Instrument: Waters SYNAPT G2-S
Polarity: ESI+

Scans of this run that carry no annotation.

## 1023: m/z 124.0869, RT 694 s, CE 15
{"mzs": [79.0556, 83.0600, 83.5715, 124.0850],
 "intensities": [65, 98, 70, 999]}

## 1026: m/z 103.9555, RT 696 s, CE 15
{"mzs": [58.9383, 59.0673, 59.9325, 61.9594, 64.8989, 75.0834, 79.8720, 80.0556, 88.0032, 91.0139, 94.0044, 101.0659],
 "intensities": [488, 377, 330, 821, 999, 400, 311, 422, 421, 466, 621, 506]}

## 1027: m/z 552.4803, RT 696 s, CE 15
{"mzs": [72.0039, 133.0850, 197.2326, 216.1986, 230.7531, 283.1639, 284.1787, 299.3492, 316.1931, 352.9092, 472.8687, 496.2596, 535.4514, 537.4553],
 "intensities": [424, 999, 444, 424, 545, 414, 888, 494, 444, 969, 434, 827, 636, 474]}

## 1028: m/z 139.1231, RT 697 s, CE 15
{"mzs": [51.0742, 107.0718, 111.0934, 115.0513, 139.1202],
 "intensities": [312, 500, 958, 437, 999]}

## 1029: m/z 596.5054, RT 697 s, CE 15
{"mzs": [87.0426, 88.8713, 140.9720, 143.9090, 149.0474, 200.8573, 200.9516, 395.9514, 428.6872, 431.8287, 498.9176, 511.3049, 538.3147, 596.4982],
 "intensities": [836, 489, 877, 999, 469, 449, 510, 510, 754, 530, 530, 938, 571, 591]}

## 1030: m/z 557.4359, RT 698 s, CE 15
{"mzs": [155.0578, 216.8341, 218.0717, 231.1360, 255.2312, 303.2602, 320.7014, 323.1783, 323.9496, 408.1040, 413.2642, 554.5876, 557.4278, 557.4387],
 "intensities": [110, 92, 89, 99, 128, 81, 81, 148, 103, 188, 78, 99, 603, 999]}

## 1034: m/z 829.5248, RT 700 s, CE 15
{"mzs": [185.0421, 273.2015, 331.0991, 332.1031, 340.1049, 349.1098, 521.4148, 522.4211, 575.3011, 576.3053, 643.6526, 665.1349, 748.4330, 829.5225],
 "intensities": [9, 7, 224, 17, 7, 36, 65, 8, 86, 22, 8, 8, 11, 999]}

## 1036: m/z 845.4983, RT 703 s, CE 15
{"mzs": [216.8402, 254.0435, 313.2694, 429.0960, 523.2344, 563.3337, 591.2917, 602.0944, 618.8627, 651.8289, 706.4681, 746.4778, 816.8032, 845.4987],
 "intensities": [16, 30, 14, 17, 15, 24, 27, 24, 22, 35, 23, 48, 22, 999]}

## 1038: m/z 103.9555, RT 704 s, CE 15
{"mzs": [59.0522, 64.0692, 66.9530, 70.0207, 76.9651, 78.0483, 81.0229, 86.0859, 90.1208, 93.9210, 94.9665, 96.0703, 96.1098, 99.1346],
 "intensities": [999, 674, 590, 795, 659, 681, 431, 568, 885, 363, 454, 363, 749, 454]}

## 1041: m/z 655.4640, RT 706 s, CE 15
{"mzs": [90.9780, 112.8953, 243.1589, 443.1707, 443.1851, 444.1800, 499.2392, 555.3036, 556.3103, 611.3567, 611.3714, 612.3557, 612.3719, 655.4634],
 "intensities": [126, 123, 121, 236, 169, 179, 999, 360, 139, 309, 272, 176, 245, 139]}

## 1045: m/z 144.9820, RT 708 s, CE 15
{"mzs": [83.1192, 103.0542, 103.9560, 104.9606, 105.9544, 117.0571, 121.9664, 131.8276, 141.1342, 141.9841],
 "intensities": [199, 520, 999, 432, 897, 166, 210, 388, 255, 188]}

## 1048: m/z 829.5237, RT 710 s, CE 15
{"mzs": [270.3277, 331.0986, 349.1161, 406.4691, 501.7754, 521.4131, 545.3876, 568.8846, 575.2944, 705.5171, 721.2051, 726.5182, 809.6232, 829.5258],
 "intensities": [98, 89, 111, 52, 96, 83, 57, 61, 61, 83, 74, 79, 52, 999]}
